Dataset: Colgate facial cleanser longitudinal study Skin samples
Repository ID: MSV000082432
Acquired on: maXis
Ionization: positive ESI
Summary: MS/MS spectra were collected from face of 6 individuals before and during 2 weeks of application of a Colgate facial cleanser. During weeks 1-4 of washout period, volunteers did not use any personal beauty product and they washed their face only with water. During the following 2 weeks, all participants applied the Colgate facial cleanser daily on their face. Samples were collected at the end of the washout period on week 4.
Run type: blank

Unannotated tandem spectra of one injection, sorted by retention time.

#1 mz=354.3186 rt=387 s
    354.3153 <76>
    349.2987 <10>
    335.2861 <14>
    332.3081 <38>
    331.3035 <100>
    317.1090 <11>
    289.2029 <10>
    271.2491 <11>
    247.0802 <13>
    222.0627 <10>
    195.1605 <9>
    117.0635 <12>
    111.0712 <10>
    95.0844 <21>

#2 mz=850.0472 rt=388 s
    850.0385 <28>
    848.5131 <11>
    846.5392 <12>
    808.9874 <11>
    808.0012 <100>
    695.9651 <10>
    675.9871 <29>
    563.9724 <11>
    317.9391 <11>
    287.0515 <11>
    254.1538 <11>
    184.0767 <10>
    164.1170 <11>
    164.0905 <10>

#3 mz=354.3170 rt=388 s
    354.3155 <93>
    332.3041 <30>
    331.3002 <100>
    318.3010 <14>
    313.1064 <14>
    261.2173 <32>
    243.2236 <16>
    222.0519 <21>
    197.1743 <14>
    155.1078 <17>
    131.0894 <17>
    111.0623 <18>
    97.0475 <15>
    77.0069 <15>

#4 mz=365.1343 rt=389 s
    365.1388 <100>
    363.3094 <11>
    363.2452 <50>
    363.2119 <13>
    363.1847 <10>
    349.2754 <14>
    347.2568 <10>
    329.2809 <11>
    325.1638 <16>
    323.2192 <14>
    244.9659 <10>
    226.0275 <10>
    169.1236 <10>
    147.1164 <11>

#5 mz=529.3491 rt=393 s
    527.3729 <100>
    509.4096 <68>
    495.3583 <64>
    468.3456 <60>
    407.3321 <77>
    271.1577 <59>
    264.2376 <67>
    245.1326 <69>
    227.1289 <71>
    201.1679 <85>
    199.1451 <92>
    189.1604 <71>
    129.1161 <56>
    97.1010 <59>

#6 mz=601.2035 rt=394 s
    601.2020 <100>
    599.3889 <3>
    507.3495 <2>
    479.1754 <10>
    381.0956 <11>
    365.1006 <2>
    331.1854 <2>
    233.0774 <11>
    226.1452 <2>
    195.1010 <2>
    165.0903 <2>
    153.0889 <2>
    133.0851 <3>
    107.0888 <3>

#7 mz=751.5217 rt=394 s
    751.5171 <100>
    749.4974 <6>
    749.4363 <22>
    748.5643 <7>
    736.4243 <3>
    582.4103 <4>
    507.2806 <4>
    253.1732 <3>
    213.0895 <3>
    205.0669 <3>
    189.0939 <4>
    155.1020 <3>
    124.0465 <3>
    112.1180 <3>

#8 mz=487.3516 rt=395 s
    485.3364 <49>
    485.2874 <98>
    451.3204 <61>
    442.1910 <100>
    351.2228 <51>
    342.1711 <58>
    301.1497 <68>
    292.1945 <52>
    291.2210 <65>
    277.0535 <57>
    237.1156 <51>
    195.1367 <49>
    123.0810 <49>
    105.0687 <48>

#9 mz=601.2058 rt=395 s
    601.2045 <100>
    479.1685 <5>
    417.2495 <3>
    382.0870 <3>
    381.0968 <10>
    333.1632 <3>
    269.1720 <3>
    234.0839 <5>
    233.0761 <13>
    195.1265 <3>
    187.1231 <3>
    133.1029 <3>
    109.0241 <3>
    95.0881 <3>

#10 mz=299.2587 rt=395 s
    299.2545 <100>
    297.1761 <16>
    288.1037 <16>
    285.2335 <13>
    267.1595 <15>
    264.2436 <17>
    263.2323 <18>
    257.2447 <14>
    237.0456 <18>
    183.1393 <23>
    127.0792 <15>
    123.1114 <24>
    109.1000 <15>
    97.0653 <25>

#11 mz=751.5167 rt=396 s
    751.5153 <100>
    749.4495 <12>
    748.4540 <4>
    735.4454 <3>
    732.4547 <3>
    696.3228 <3>
    452.0997 <3>
    399.2304 <3>
    309.1657 <3>
    295.1734 <4>
    261.1035 <6>
    199.0983 <5>
    177.1139 <3>
    175.1084 <4>

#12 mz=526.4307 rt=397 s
    526.4245 <100>
    510.4259 <13>
    509.4078 <29>
    508.3613 <10>
    323.2318 <10>
    297.2032 <10>
    228.2428 <12>
    179.1467 <10>
    177.1152 <13>
    143.1079 <11>
    142.9475 <10>
    133.0911 <15>
    131.0686 <11>
    93.0685 <14>

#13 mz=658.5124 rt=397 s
    658.5076 <100>
    641.4968 <9>
    641.4482 <13>
    640.4165 <14>
    639.4238 <15>
    617.9184 <10>
    470.3376 <12>
    311.1980 <9>
    239.1416 <9>
    209.1539 <10>
    187.1190 <11>
    179.1071 <14>
    177.1117 <10>
    163.1467 <14>

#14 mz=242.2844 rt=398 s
    242.2831 <100>
    139.1106 <8>

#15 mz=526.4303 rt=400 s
    523.6134 <19>
    510.4122 <17>
    509.4048 <100>
    507.3325 <14>
    435.1828 <13>
    327.1992 <19>
    241.1451 <12>
    227.1297 <14>
    221.1369 <16>
    178.1119 <12>
    153.1286 <14>
    134.0923 <13>
    133.0867 <36>
    101.0692 <12>

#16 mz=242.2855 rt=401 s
    242.2877 <100>
    240.2924 <9>
    207.1831 <6>
    95.0470 <8>

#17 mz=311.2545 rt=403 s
    311.2527 <100>
    309.1982 <12>
    309.1243 <10>
    293.2498 <22>
    285.0275 <7>
    253.2166 <8>
    251.2704 <12>
    249.0771 <18>
    232.0834 <8>
    209.1478 <10>
    183.1466 <21>
    149.0502 <14>
    83.0815 <11>
    80.0206 <16>

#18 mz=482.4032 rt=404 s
    482.3994 <100>
    480.3377 <16>
    480.2878 <18>
    466.3823 <17>
    465.3806 <92>
    448.0475 <16>
    429.3453 <15>
    369.2025 <17>
    349.1445 <19>
    283.1726 <21>
    205.0749 <19>
    191.0114 <20>
    184.1101 <16>
    179.0537 <15>

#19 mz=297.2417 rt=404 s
    295.2497 <36>
    281.2483 <51>
    281.2069 <74>
    281.1716 <76>
    279.2694 <71>
    275.2650 <38>
    263.2356 <94>
    261.2537 <39>
    257.2580 <100>
    256.2523 <28>
    245.2205 <83>
    185.1012 <54>
    150.1361 <66>
    143.1058 <63>

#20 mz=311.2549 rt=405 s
    311.2544 <100>
    309.2019 <7>
    309.1717 <8>
    294.1852 <8>
    293.2469 <9>
    291.1360 <11>
    277.2045 <7>
    270.3160 <7>
    197.1536 <8>
    184.9940 <7>
    183.1698 <7>
    169.1319 <13>
    149.0137 <10>
    125.0982 <7>

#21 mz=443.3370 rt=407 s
    443.3356 <100>
    423.2899 <5>
    390.1763 <5>
    389.1738 <7>
    371.1659 <5>
    333.1169 <8>
    315.0959 <13>
    259.1126 <4>
    259.0330 <12>
    239.1396 <4>
    202.9786 <7>
    175.1442 <4>
    163.1105 <5>
    135.1133 <4>

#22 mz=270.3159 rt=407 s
    270.3125 <100>
    253.1772 <8>
    229.2105 <7>
    229.0511 <5>
    228.0372 <8>
    192.1891 <6>
    165.0914 <7>
    151.1546 <11>
    137.1308 <8>

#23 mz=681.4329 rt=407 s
    681.4360 <100>
    679.4127 <14>
    678.4850 <2>
    494.3283 <2>
    493.3171 <6>
    477.2920 <3>
    379.2464 <2>
    357.2590 <3>
    325.2065 <2>
    263.2176 <3>
    209.0105 <3>
    193.1273 <3>
    157.0849 <2>
    143.0203 <3>

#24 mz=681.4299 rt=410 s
    681.4332 <100>
    679.4277 <5>
    662.4916 <3>
    599.9545 <3>
    494.3331 <8>
    493.3361 <6>
    445.2290 <3>
    263.2445 <3>
    211.1335 <3>
    203.1083 <3>
    175.1397 <3>
    129.0874 <3>
    108.0816 <3>
    95.0869 <3>

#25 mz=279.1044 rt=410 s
    277.2137 <10>
    263.2300 <11>
    261.2535 <13>
    231.0988 <17>
    219.0601 <13>
    203.0333 <12>
    174.0489 <13>
    173.0396 <100>
    150.0204 <9>
    149.0251 <12>
    141.1310 <10>
    137.0926 <13>
    107.0569 <12>
    99.0035 <16>

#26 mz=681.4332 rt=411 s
    681.4326 <100>
    679.4149 <8>
    561.3370 <3>
    493.3259 <5>
    439.2926 <3>
    425.2159 <3>
    340.1147 <4>
    329.2018 <3>
    233.1088 <3>
    227.1382 <3>
    226.1189 <3>
    213.1309 <3>
    211.1049 <4>
    197.0751 <3>

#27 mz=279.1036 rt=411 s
    277.2086 <6>
    263.2397 <4>
    261.2519 <7>
    245.2296 <7>
    221.1789 <7>
    191.0750 <5>
    174.0460 <11>
    173.0415 <100>
    163.0808 <5>
    149.0197 <7>
    139.0748 <8>
    123.1165 <13>
    109.1025 <2>
    99.0040 <3>

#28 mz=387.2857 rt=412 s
    387.2863 <100>
    385.2693 <10>
    385.2158 <7>
    372.3265 <9>
    339.3908 <9>
    331.1469 <9>
    325.2842 <7>
    281.2121 <7>
    271.1149 <8>
    205.1198 <10>
    205.0654 <9>
    197.0823 <6>
    175.1468 <9>
    95.0822 <9>

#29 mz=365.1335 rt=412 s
    365.1363 <100>
    363.2917 <7>
    277.1836 <5>
    277.0007 <8>
    267.1476 <12>
    263.0778 <19>
    249.2170 <15>
    246.0764 <7>
    243.0996 <9>
    238.1949 <12>
    213.1066 <15>

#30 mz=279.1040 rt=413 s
    277.2273 <4>
    277.1333 <6>
    239.0694 <4>
    207.1355 <4>
    205.0822 <8>
    200.9865 <5>
    178.1650 <5>
    174.0421 <16>
    173.0425 <100>
    165.0939 <5>
    149.0196 <8>
    117.0532 <5>
    99.0046 <8>
    81.0287 <4>

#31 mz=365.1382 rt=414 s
    365.1335 <100>
    363.2917 <8>
    363.2432 <9>
    363.1815 <14>
    347.3156 <12>
    324.2642 <17>
    287.0755 <8>
    268.2719 <12>
    267.2113 <11>
    154.0865 <15>
    151.0982 <7>

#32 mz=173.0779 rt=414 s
    173.0767 <100>
    139.9988 <10>

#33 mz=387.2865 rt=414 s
    387.2884 <100>
    385.1917 <39>
    370.2774 <19>
    369.3851 <16>
    355.2200 <17>
    353.1985 <25>
    348.1329 <25>
    344.2438 <20>
    327.0014 <18>
    295.2701 <19>
    279.2472 <31>
    139.0719 <20>
    99.0786 <23>
    95.0864 <25>

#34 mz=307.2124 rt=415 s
    307.2154 <100>
    305.2231 <29>
    290.2740 <35>
    247.1990 <16>
    239.1149 <24>
    193.1582 <23>
    151.0208 <25>
    121.0157 <23>
    99.0398 <11>

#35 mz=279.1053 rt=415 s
    279.1050 <46>
    277.2126 <5>
    262.2483 <8>
    249.0515 <4>
    237.1105 <6>
    231.2058 <4>
    227.0604 <6>
    210.8605 <6>
    199.1435 <6>
    195.0840 <6>
    173.0421 <100>
    157.0433 <7>
    151.1143 <4>
    99.0048 <6>

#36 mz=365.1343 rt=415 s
    365.1373 <100>
    363.2855 <4>
    363.2125 <4>
    363.1671 <5>
    350.2670 <3>
    347.2517 <6>
    309.1893 <4>
    308.0878 <7>
    248.2003 <9>
    221.1357 <7>
    196.1195 <4>
    194.1135 <4>
    117.0911 <3>

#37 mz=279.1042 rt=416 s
    279.1054 <15>
    277.2215 <7>
    277.1753 <7>
    277.1416 <6>
    261.2258 <5>
    261.0851 <6>
    223.0892 <5>
    221.1526 <4>
    207.0966 <5>
    188.0615 <7>
    173.0424 <100>
    117.0693 <4>
    99.0057 <9>
    89.0599 <7>

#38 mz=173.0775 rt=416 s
    173.0758 <100>
    131.9240 <16>
    99.0052 <14>

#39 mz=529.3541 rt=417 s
    529.3539 <100>
    527.3728 <29>
    527.3016 <17>
    512.3490 <16>
    327.2050 <23>
    317.1725 <15>
    273.2219 <14>
    271.1209 <16>
    258.1417 <17>
    214.1198 <15>
    184.1038 <17>
    183.1061 <14>
    179.1180 <17>
    176.1220 <15>

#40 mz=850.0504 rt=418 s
    850.0564 <22>
    848.5192 <16>
    809.0119 <31>
    807.9979 <100>
    675.9896 <16>
    490.2527 <12>
    418.3206 <11>
    384.2850 <13>
    375.1994 <12>
    290.9391 <14>
    277.2214 <11>
    267.1624 <11>
    236.9554 <14>
    212.1686 <11>

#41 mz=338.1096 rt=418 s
    338.1077 <100>
    303.2090 <23>
    283.1521 <12>
    282.1076 <14>
    277.2115 <10>
    257.0909 <18>
    229.1155 <18>
    211.1300 <14>
    197.0461 <16>
    179.1717 <18>
    174.9473 <30>
    172.9562 <12>
    163.1445 <16>
    137.1326 <14>

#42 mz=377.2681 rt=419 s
    377.2697 <100>
    375.3226 <8>
    359.2114 <11>
    341.1295 <13>
    338.1783 <12>
    323.2747 <8>
    227.0738 <13>
    204.0708 <7>
    195.1204 <17>
    177.1181 <14>
    174.1191 <9>
    99.0035 <10>
    97.0658 <10>

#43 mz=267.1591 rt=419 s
    265.1802 <61>
    251.1948 <37>
    251.1366 <65>
    249.2118 <36>
    249.1470 <31>
    221.9669 <31>
    209.1870 <66>
    209.0826 <67>
    207.1357 <69>
    197.1078 <57>
    173.1299 <100>
    163.1575 <21>
    163.0784 <57>
    109.1031 <80>

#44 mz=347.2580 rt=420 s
    347.2584 <100>
    345.2224 <21>
    316.2805 <14>
    305.2508 <11>
    249.1497 <15>
    240.1989 <17>
    221.1516 <11>
    203.1820 <13>
    177.1595 <13>
    173.0997 <19>
    149.1302 <10>
    141.0935 <11>
    101.0266 <16>
    95.0840 <13>

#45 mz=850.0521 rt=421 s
    848.5257 <12>
    847.5047 <12>
    809.0068 <20>
    808.0089 <100>
    675.9866 <32>
    543.9456 <11>
    471.9998 <10>
    247.1317 <13>
    216.9512 <11>
    214.1348 <10>
    184.0888 <15>
    181.0938 <10>
    167.1291 <11>
    162.0731 <10>

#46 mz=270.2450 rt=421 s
    248.2377 <11>
    247.2284 <21>
    233.2312 <6>
    230.2199 <21>
    229.9137 <5>
    229.2154 <100>
    212.2112 <6>
    211.2044 <43>
    209.1941 <7>
    199.1100 <12>
    199.0222 <6>
    195.1426 <9>
    111.1177 <8>
    107.0911 <8>

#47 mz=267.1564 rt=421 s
    267.1550 <100>
    246.1074 <23>
    197.0414 <20>
    173.1115 <30>
    167.0579 <11>
    165.0885 <33>
    163.0757 <33>
    136.0834 <37>
    113.9542 <20>

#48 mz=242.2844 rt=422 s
    242.2813 <100>
    235.0788 <7>
    201.2043 <8>
    181.1479 <8>
    163.1496 <7>
    135.1076 <4>
    127.1468 <13>

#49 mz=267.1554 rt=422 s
    267.1564 <100>
    265.2697 <5>
    255.1591 <13>
    254.0331 <16>
    249.1466 <19>
    249.1111 <11>
    233.1159 <14>
    231.2024 <3>
    231.1394 <15>
    209.0830 <20>
    163.1424 <24>
    141.0901 <15>
    123.1180 <22>

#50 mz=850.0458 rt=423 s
    850.0557 <71>
    846.5675 <22>
    808.9979 <46>
    807.9989 <100>
    805.5154 <16>
    525.0447 <16>
    422.3447 <17>
    337.2171 <17>
    329.1913 <20>
    241.1683 <18>
    231.9292 <16>
    227.9242 <19>
    203.1234 <17>
    167.0582 <20>

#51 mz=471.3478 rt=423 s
    469.3445 <72>
    469.3155 <100>
    419.3444 <67>
    311.2070 <79>
    285.1193 <71>
    240.0712 <74>
    235.1224 <80>
    220.1662 <77>
    211.1494 <75>
    203.1412 <71>
    199.1573 <68>
    191.1755 <67>
    137.1335 <78>
    109.0665 <87>

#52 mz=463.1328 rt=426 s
    415.3479 <17>
    371.1097 <21>
    300.0669 <34>
    299.0601 <94>
    298.0793 <28>
    297.0805 <18>
    276.0038 <18>
    265.0274 <24>
    226.0409 <26>
    225.0430 <37>
    224.0618 <24>
    223.0618 <100>
    167.0586 <27>
    153.0929 <42>

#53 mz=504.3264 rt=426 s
    504.3224 <18>
    501.3664 <18>
    489.3599 <19>
    489.3133 <16>
    488.3022 <37>
    487.2961 <100>
    451.3316 <15>
    376.1670 <17>
    375.1692 <48>
    320.1111 <14>
    263.0440 <31>
    193.1162 <15>
    140.0395 <15>
    121.0694 <14>

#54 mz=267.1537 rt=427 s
    267.1559 <100>
    265.1461 <32>
    239.1825 <14>
    225.1498 <9>
    215.0248 <19>

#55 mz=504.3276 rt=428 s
    502.3819 <45>
    501.3696 <31>
    489.3046 <36>
    488.3003 <18>
    487.2918 <66>
    431.2374 <25>
    426.2492 <18>
    376.1748 <29>
    375.1726 <100>
    205.1221 <18>
    115.0785 <23>
    112.0833 <19>
    109.0618 <18>
    99.0424 <20>

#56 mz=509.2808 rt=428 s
    509.2867 <100>
    507.3318 <22>
    468.3632 <31>
    455.3436 <22>
    395.2696 <22>
    371.2453 <20>
    350.2866 <19>
    213.1714 <20>
    193.1372 <24>
    184.1250 <18>
    152.1223 <19>
    151.1086 <24>
    115.0807 <25>
    109.1089 <19>

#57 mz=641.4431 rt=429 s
    641.4358 <100>
    639.4471 <73>
    608.4502 <39>
    453.3369 <68>
    435.3298 <43>
    403.2756 <53>
    397.2296 <53>
    391.3047 <55>
    279.1798 <50>
    268.2063 <46>
    229.1646 <42>
    209.1522 <38>
    135.1218 <37>
    100.0741 <49>

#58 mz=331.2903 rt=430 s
    329.1556 <27>
    315.2995 <16>
    313.2703 <60>
    289.2437 <18>
    272.1496 <19>
    240.2393 <20>
    239.2511 <28>
    222.2317 <21>
    208.1812 <21>
    195.1645 <24>
    169.1034 <24>
    149.0576 <100>
    127.0360 <19>
    123.1122 <20>

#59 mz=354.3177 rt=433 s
    354.3192 <92>
    352.2865 <5>
    349.3111 <5>
    333.3104 <10>
    332.3084 <28>
    331.3044 <100>
    315.2928 <4>
    313.2923 <7>
    310.3094 <3>
    230.1331 <5>
    131.0884 <9>
    111.1183 <3>
    99.0659 <4>
    85.1001 <5>

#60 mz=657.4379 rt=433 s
    655.4304 <76>
    487.3266 <77>
    469.3249 <100>
    467.2758 <60>
    451.3201 <76>
    327.2874 <56>
    279.1982 <54>
    227.1804 <54>
    218.1423 <54>
    217.1188 <58>
    211.1172 <58>
    205.1065 <61>
    160.0843 <59>
    125.0998 <59>

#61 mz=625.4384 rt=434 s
    625.4431 <57>
    623.4232 <23>
    622.0366 <50>
    607.4393 <45>
    438.3387 <19>
    437.3372 <100>
    419.3272 <42>
    349.2582 <22>
    264.2058 <20>
    263.1819 <27>
    255.1736 <17>
    241.1891 <21>
    133.0933 <17>
    109.1040 <17>

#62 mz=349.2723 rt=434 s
    349.2767 <100>
    347.2965 <32>
    347.2611 <40>
    326.1784 <27>
    313.2728 <37>
    313.1540 <28>
    291.1646 <26>
    239.2325 <24>
    233.1613 <30>
    211.8765 <33>
    191.0880 <40>
    188.1096 <25>
    165.0857 <28>
    97.1027 <56>

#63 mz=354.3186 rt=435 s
    354.3175 <100>
    350.3118 <5>
    332.3055 <44>
    331.3017 <83>
    313.2911 <8>
    295.2817 <10>
    285.2558 <5>
    278.2508 <4>
    173.0447 <4>
    147.0841 <12>
    131.0912 <7>
    121.0649 <7>
    117.0720 <12>
    77.0066 <4>

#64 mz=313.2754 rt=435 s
    313.2763 <63>
    311.2378 <17>
    293.2639 <16>
    273.0634 <20>
    265.1314 <8>
    263.1059 <16>
    255.1600 <29>
    239.2404 <23>
    189.1564 <18>
    149.0584 <100>
    135.1213 <21>

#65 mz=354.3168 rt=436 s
    354.3184 <85>
    332.3039 <21>
    331.3019 <100>
    314.2921 <6>
    313.2901 <13>
    310.3058 <5>
    247.0787 <7>
    222.0517 <6>
    139.1494 <5>
    131.0874 <8>
    130.0747 <5>
    117.0703 <6>
    113.0808 <5>
    99.0602 <7>

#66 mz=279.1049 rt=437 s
    259.1268 <14>
    256.0983 <12>
    249.0485 <12>
    233.2267 <12>
    217.1577 <10>
    209.1564 <18>
    181.1136 <13>
    179.0633 <15>
    178.0940 <13>
    174.0457 <10>
    173.0392 <100>
    157.0454 <42>
    154.0900 <11>
    150.0299 <11>

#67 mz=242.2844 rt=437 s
    242.2870 <100>
    209.1501 <6>
    185.0587 <10>
    151.1150 <8>

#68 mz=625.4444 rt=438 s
    625.4372 <99>
    622.0235 <100>
    607.4630 <32>
    607.4238 <47>
    437.3374 <36>
    420.3268 <25>
    337.2539 <27>
    295.2141 <40>
    229.1919 <29>
    229.1651 <37>
    199.1545 <35>
    197.1236 <25>
    177.1314 <40>
    113.0611 <25>

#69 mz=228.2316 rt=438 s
    186.0672 <54>
    173.1265 <87>
    151.0331 <100>
    143.0932 <42>

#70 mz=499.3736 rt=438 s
    499.3710 <100>
    497.3635 <21>
    497.2798 <15>
    496.5765 <9>
    247.0763 <7>
    225.1153 <7>
    225.0739 <6>
    211.1351 <7>
    209.1271 <12>
    196.0522 <8>
    182.1199 <8>
    170.1153 <10>
    169.1020 <7>
    128.0810 <8>

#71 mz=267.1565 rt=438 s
    267.1597 <100>
    263.1175 <14>
    233.1172 <7>
    231.2193 <14>
    193.1479 <5>
    187.1400 <9>
    153.0910 <11>
    109.0986 <14>

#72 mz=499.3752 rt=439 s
    499.3756 <100>
    497.3626 <20>
    497.2783 <8>
    483.4106 <7>
    480.3198 <4>
    421.3681 <4>
    355.2766 <4>
    349.1865 <5>
    241.1554 <4>
    220.1687 <5>
    220.0964 <4>
    211.1353 <8>
    125.0917 <4>
    117.0896 <4>

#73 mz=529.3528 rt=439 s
    527.3673 <56>
    527.3333 <73>
    497.3447 <36>
    467.3652 <34>
    449.3390 <31>
    429.2433 <31>
    397.2834 <31>
    319.2295 <100>
    313.2791 <33>
    303.2085 <35>
    276.0260 <32>
    260.1552 <33>
    249.1916 <31>
    119.0823 <31>

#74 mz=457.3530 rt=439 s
    457.3538 <96>
    455.3669 <100>
    455.2991 <33>
    439.2169 <25>
    314.2729 <33>
    279.2742 <31>
    269.2347 <25>
    257.2492 <25>
    249.2180 <29>
    193.1616 <44>
    167.1423 <35>
    137.0926 <25>
    110.1001 <27>
    95.0840 <39>

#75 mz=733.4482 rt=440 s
    733.4490 <100>
    731.4825 <11>
    731.4345 <20>
    716.4835 <9>
    689.4047 <10>
    585.2950 <10>
    545.3365 <10>
    465.2323 <9>
    342.1329 <9>
    341.2740 <9>
    245.2075 <10>
    184.0677 <15>
    168.1165 <9>
    81.0702 <9>

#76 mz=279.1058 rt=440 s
    279.1042 <32>
    221.2272 <12>
    221.1941 <17>
    217.1311 <18>
    214.0729 <12>
    207.1747 <14>
    179.1782 <29>
    175.1501 <15>
    173.0447 <100>
    139.1104 <16>
    109.1000 <11>
    99.0056 <39>
    95.0879 <13>
    91.0569 <14>

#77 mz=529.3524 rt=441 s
    529.3479 <100>
    527.3392 <20>
    515.3745 <12>
    397.2577 <12>
    383.1536 <12>
    357.1806 <13>
    319.2256 <15>
    301.2853 <13>
    286.2249 <12>
    233.1099 <29>
    212.1346 <15>
    195.1407 <14>
    189.1592 <15>
    185.1344 <11>

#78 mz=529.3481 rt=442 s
    529.3480 <100>
    527.3250 <23>
    524.2945 <26>
    493.4054 <19>
    440.3535 <20>
    361.2344 <16>
    319.2238 <42>
    303.1388 <20>
    297.2489 <36>
    233.1126 <15>
    216.0710 <19>
    189.0891 <16>
    123.0489 <15>
    107.0866 <16>

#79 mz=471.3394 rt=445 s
    471.3331 <100>
    469.4576 <15>
    469.3220 <45>
    344.2821 <16>
    334.1899 <20>
    293.2834 <21>
    285.2796 <14>
    270.1472 <14>
    235.9638 <35>
    214.1133 <16>
    213.1095 <16>
    161.0966 <16>
    97.0631 <15>
    95.0819 <16>

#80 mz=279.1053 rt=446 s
    279.1020 <56>
    253.2635 <19>
    234.2303 <13>
    221.1086 <14>
    174.0446 <37>
    173.0443 <100>
    149.0178 <23>
    123.1190 <14>
    99.0044 <5>

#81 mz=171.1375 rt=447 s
    171.1372 <100>
    110.1029 <7>

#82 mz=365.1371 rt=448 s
    365.1400 <100>
    363.3607 <11>
    363.2911 <9>
    337.2158 <17>
    323.2154 <15>
    312.0491 <13>
    235.1359 <9>
    215.0320 <10>
    191.0609 <11>
    109.0658 <15>
    95.0839 <22>

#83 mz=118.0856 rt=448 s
    118.1439 <4>
    118.1210 <13>
    118.0862 <100>

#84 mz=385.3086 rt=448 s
    383.2782 <100>
    383.1804 <19>
    375.2544 <17>
    301.2819 <17>
    255.1262 <17>
    225.2245 <19>
    214.1140 <21>
    205.1933 <29>
    203.1835 <17>
    191.1713 <20>
    175.1053 <17>
    157.1213 <19>
    123.1284 <18>
    112.1165 <23>

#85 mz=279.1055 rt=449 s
    279.1052 <65>
    277.2289 <7>
    277.1729 <13>
    277.1035 <10>
    273.1342 <12>
    261.2326 <12>
    205.0840 <14>
    187.1435 <16>
    178.0978 <15>
    174.0451 <14>
    173.0416 <100>
    99.0054 <22>

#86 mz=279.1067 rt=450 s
    279.1032 <30>
    277.1509 <10>
    273.1442 <6>
    263.1533 <8>
    243.1735 <10>
    235.0448 <8>
    231.0856 <8>
    173.0411 <100>
    173.0119 <11>
    143.0679 <10>
    99.0414 <8>
    99.0031 <23>
    91.0555 <11>
    81.0348 <9>

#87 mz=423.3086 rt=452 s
    423.3092 <100>
    421.3561 <12>
    421.2279 <22>
    415.1860 <10>
    357.1612 <13>
    331.2200 <11>
    290.2054 <15>
    261.0322 <10>
    238.1994 <10>
    221.8709 <11>
    121.1002 <10>
    111.0797 <18>
    111.0440 <11>
    90.0659 <16>

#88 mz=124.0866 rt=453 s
    124.0865 <100>
    114.9649 <3>

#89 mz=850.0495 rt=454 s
    850.0456 <51>
    809.0115 <27>
    808.0023 <100>
    571.3653 <10>
    563.9623 <9>
    496.2625 <10>
    405.2493 <9>
    299.9219 <11>
    272.2693 <9>
    245.9383 <11>
    233.1129 <10>
    213.0060 <9>
    187.1443 <10>
    173.9972 <9>

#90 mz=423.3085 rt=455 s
    421.2961 <100>
    385.2987 <20>
    359.2556 <39>
    336.2251 <33>
    325.1600 <24>
    280.2092 <21>
    279.2407 <20>
    223.0911 <30>
    183.0621 <27>
    167.1039 <24>
    165.1300 <31>
    160.1250 <27>
    125.0792 <19>
    123.0798 <33>

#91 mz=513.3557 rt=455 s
    513.3510 <100>
    511.3473 <63>
    510.3392 <38>
    497.4446 <16>
    397.3476 <18>
    397.2806 <18>
    361.2289 <16>
    257.1797 <25>
    255.1179 <17>
    221.1517 <21>
    177.1615 <16>
    171.0606 <22>
    165.1290 <17>
    101.0700 <16>
